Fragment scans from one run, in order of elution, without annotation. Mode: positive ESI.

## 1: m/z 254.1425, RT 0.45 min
70.0209 46
97.0365 23
98.0216 120
98.9372 63
110.0348 29
122.0611 41
125.0371 243
132.9252 31
150.9406 25
154.0436 25
167.0898 325
168.0929 37
169.1063 59
194.1051 39
195.0882 999
196.0921 72
197.1048 70
254.1417 43

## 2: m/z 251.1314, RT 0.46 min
82.0113 122
83.0189 106
93.0053 67
98.0225 65
98.9376 90
103.0169 59
110.0350 999
120.0461 379
125.0358 136
130.9693 85
148.9818 78
166.0336 81
166.0583 62
167.0912 148
178.1075 305
195.0883 681
223.1331 69
251.1292 82

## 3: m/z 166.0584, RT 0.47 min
76.9959 59
79.0120 58
91.0145 125
93.0303 79
95.0105 30
102.0086 26
103.0167 999
104.0203 79
105.0076 29
118.0306 23
119.0379 31
120.0462 889
121.0495 81

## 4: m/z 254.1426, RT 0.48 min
70.0219 53
98.0218 190
98.9366 203
110.0357 71
116.9521 86
125.0372 209
132.9250 199
148.9431 61
150.0619 36
150.9393 101
167.0898 360
169.1076 86
176.9597 35
193.0777 32
195.0881 999
196.0939 87
197.1035 123
254.1411 97

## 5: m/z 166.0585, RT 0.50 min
76.9954 74
79.0116 56
91.0142 112
93.0304 82
95.0106 45
102.0080 26
103.0167 999
104.0203 68
105.0081 26
118.0311 22
119.0383 24
120.0462 912
121.0496 77
123.0589 21

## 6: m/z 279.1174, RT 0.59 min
91.0152 147
98.9371 999
116.0349 97
116.9510 426
117.0342 50
119.0146 96
134.9637 202
136.0424 425
152.9790 47
158.9683 72
178.0490 50
179.0598 51
191.0596 140
194.9829 45
204.0690 57
205.0780 66
218.0880 80
233.1131 69

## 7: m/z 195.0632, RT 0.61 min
70.0219 39
72.8933 54
81.0026 28
83.0194 90
98.0215 26
98.9374 27
109.0037 34
110.0346 261
123.0090 170
124.0784 35
132.9255 136
138.0343 999
139.0369 68
142.9227 30
150.9392 72
154.0447 57
195.0627 233

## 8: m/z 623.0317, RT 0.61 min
269.9195 45
289.9280 83
291.9223 45
329.9455 50
331.9412 127
351.9483 84
353.9446 48
393.9613 243
413.9683 163
415.9645 138
455.9817 213
457.9765 61
475.9876 234
477.9844 393
540.0037 999
541.0053 111
558.0150 334
623.0316 971

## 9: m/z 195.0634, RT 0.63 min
68.9997 32
70.0208 77
72.8930 45
83.0185 84
98.0219 33
109.0033 44
110.0348 285
123.0088 191
124.0776 32
132.9256 90
138.0344 999
139.0383 55
142.9225 30
150.9391 95
154.0437 66
169.1046 21
195.0630 244

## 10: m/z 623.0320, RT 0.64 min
289.9273 84
290.9121 51
329.9459 50
331.9415 122
351.9483 96
353.9445 52
373.9529 53
393.9610 258
413.9678 173
415.9642 140
455.9813 228
457.9774 65
475.9878 262
477.9847 379
540.0031 999
541.0063 119
558.0134 333
623.0315 958

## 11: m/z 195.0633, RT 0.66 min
70.0211 42
72.8939 44
83.0187 78
90.9080 29
98.0215 34
98.9366 48
109.0038 58
110.0353 278
116.9517 24
123.0085 198
124.0783 42
132.9260 108
138.0344 999
139.0367 59
142.9224 39
150.9392 98
154.0445 72
195.0631 237

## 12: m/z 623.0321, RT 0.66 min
269.9191 49
289.9276 68
290.9110 48
331.9417 109
351.9487 86
353.9443 51
373.9541 51
393.9622 209
413.9698 149
415.9649 149
455.9818 203
457.9779 61
475.9876 230
477.9845 389
540.0034 999
541.0048 91
558.0145 339
623.0322 935

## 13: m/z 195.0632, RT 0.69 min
70.0209 77
70.9143 22
72.8936 43
83.0192 82
98.0219 47
98.9372 28
109.0040 32
110.0352 307
111.0194 23
123.0091 166
124.0791 28
132.9257 100
138.0343 999
139.0378 66
142.9247 22
150.9394 100
154.0443 72
195.0630 238

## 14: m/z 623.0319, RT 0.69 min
269.9194 49
289.9275 81
291.9232 44
329.9453 44
331.9413 126
351.9486 88
393.9618 222
395.9573 46
413.9687 150
415.9644 141
455.9813 192
457.9772 59
475.9893 243
477.9840 364
540.0032 999
541.0055 109
558.0147 333
623.0312 964

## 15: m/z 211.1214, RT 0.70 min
70.0206 610
72.0014 86
86.0193 55
86.0557 145
98.0214 555
110.0349 59
114.0563 227
127.0510 105
132.9270 94
138.0963 664
148.9412 54
150.9386 56
153.0351 161
154.0434 999
155.1275 147
183.1243 433
194.0943 56
211.1218 564

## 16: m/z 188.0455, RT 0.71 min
91.0145 379
115.0189 513
116.0244 86
117.0230 242
118.0302 999
119.0333 62
127.0202 23
142.0336 293
143.0419 803
144.0487 235
146.0295 202
147.0328 32
155.0320 34
170.0331 94

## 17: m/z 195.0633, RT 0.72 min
69.0005 30
70.0204 28
70.9144 24
72.8928 38
83.0189 88
98.0220 28
98.9372 29
109.0035 52
110.0351 269
123.0085 179
124.0777 47
132.9259 97
138.0344 999
139.0365 46
142.9241 21
150.9388 100
154.0440 68
195.0633 260

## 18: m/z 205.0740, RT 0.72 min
91.0145 98
115.0188 225
116.0228 24
117.0227 171
118.0300 999
119.0340 55
130.0324 199
132.0484 264
142.0338 231
143.0418 440
144.0495 337
146.0294 637
147.0323 44
155.0306 26
159.0630 102
160.0481 24
170.0324 151
188.0449 67

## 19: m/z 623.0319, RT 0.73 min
269.9192 44
289.9276 69
290.9114 47
291.9231 58
331.9406 127
351.9496 96
373.9547 49
393.9616 212
413.9680 155
415.9647 145
455.9815 200
457.9771 64
475.9880 227
477.9850 397
540.0031 968
541.0057 106
558.0147 320
623.0309 999

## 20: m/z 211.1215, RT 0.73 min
70.0206 341
72.0010 151
86.0189 79
86.0557 177
98.0213 373
110.0334 83
114.0553 301
132.9256 166
138.0958 999
150.9391 90
153.0351 174
154.0440 874
155.0504 107
155.1233 144
166.0939 87
170.0415 125
183.1222 181
211.1213 541

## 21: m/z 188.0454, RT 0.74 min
88.9981 21
90.0079 23
91.0144 400
115.0188 517
116.0250 95
117.0232 239
118.0302 999
119.0334 93
127.0202 22
128.0159 30
141.0265 29
142.0338 350
143.0418 883
144.0486 229
145.0534 26
146.0293 173
155.0303 25
170.0318 79

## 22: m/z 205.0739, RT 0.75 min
91.0145 97
115.0186 257
116.0228 42
117.0233 156
118.0302 999
119.0339 56
130.0323 171
131.0378 31
132.0482 285
142.0339 217
143.0417 495
144.0496 341
145.0529 27
146.0294 650
147.0339 49
159.0631 106
170.0325 163
188.0446 60

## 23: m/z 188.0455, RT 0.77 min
91.0148 215
103.0170 27
115.0187 545
116.0266 124
117.0228 250
118.0305 999
119.0352 68
120.9734 36
127.0203 25
132.0474 25
138.9884 33
140.0172 28
142.0341 301
143.0419 876
144.0489 237
146.0296 175
155.0313 47
170.0337 71

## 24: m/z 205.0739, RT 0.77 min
91.0142 116
103.0160 32
115.0185 236
116.0217 28
117.0228 159
118.0302 999
119.0337 72
130.0322 175
132.0479 286
142.0342 203
143.0419 431
144.0495 336
146.0293 685
147.0328 34
155.0281 27
159.0631 89
170.0329 118
188.0443 76

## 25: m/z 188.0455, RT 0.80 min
91.0141 354
92.0191 30
102.9603 39
115.0184 603
116.0253 77
117.0236 229
118.0297 999
119.0342 116
120.9715 47
128.0170 28
130.9680 31
141.0237 54
142.0331 369
143.0417 767
144.0495 240
146.0287 193
155.0310 42
170.0311 97

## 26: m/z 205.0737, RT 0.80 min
91.0147 77
115.0184 269
116.0255 51
117.0230 185
118.0301 999
119.0328 44
130.0318 162
132.0476 219
142.0335 141
143.0416 392
144.0496 291
146.0294 616
147.0349 23
159.0628 95
162.9892 26
170.0329 137
181.0034 21
188.0446 53

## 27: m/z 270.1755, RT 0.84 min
86.0554 59
98.0213 286
98.9379 56
113.0727 74
116.9518 46
130.9691 76
138.0340 74
138.0950 155
141.0710 118
166.0943 121
166.9951 46
183.1230 903
184.1253 108
195.0625 151
211.1218 999
212.1248 123
253.1473 54
270.1749 99

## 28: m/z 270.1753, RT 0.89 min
98.0215 295
98.9369 217
110.0237 80
113.0718 129
116.9497 94
130.9693 148
138.0344 180
138.0949 117
141.0711 85
148.9802 140
166.0954 161
183.1244 849
184.1255 67
195.0616 237
211.1212 999
212.1249 101
253.1473 65
270.1784 196

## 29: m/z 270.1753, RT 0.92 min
98.0223 207
98.9368 200
113.0714 62
116.9519 73
130.9697 139
138.0349 236
138.0961 85
141.0712 100
148.9813 248
152.9787 77
166.0949 120
183.1228 439
184.1259 79
190.9960 96
195.0634 382
211.1209 999
212.1214 133
270.1793 114

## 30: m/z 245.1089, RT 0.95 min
70.0204 67
98.0219 66
98.9358 141
102.9295 55
103.0173 82
118.9848 92
120.0462 434
130.9692 72
141.0350 580
153.0357 87
154.0444 397
167.9546 59
169.0300 69
169.0697 153
172.0827 64
182.9795 70
185.9700 77
197.0672 999

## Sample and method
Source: Paenibacillus
MS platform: impact HD
Material: bacterial culture extract
Time: 96 h
Treatment: coffee extract
Medium: BHI
Study: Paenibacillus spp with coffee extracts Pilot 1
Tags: Paenibacillus, Coffee
Accession: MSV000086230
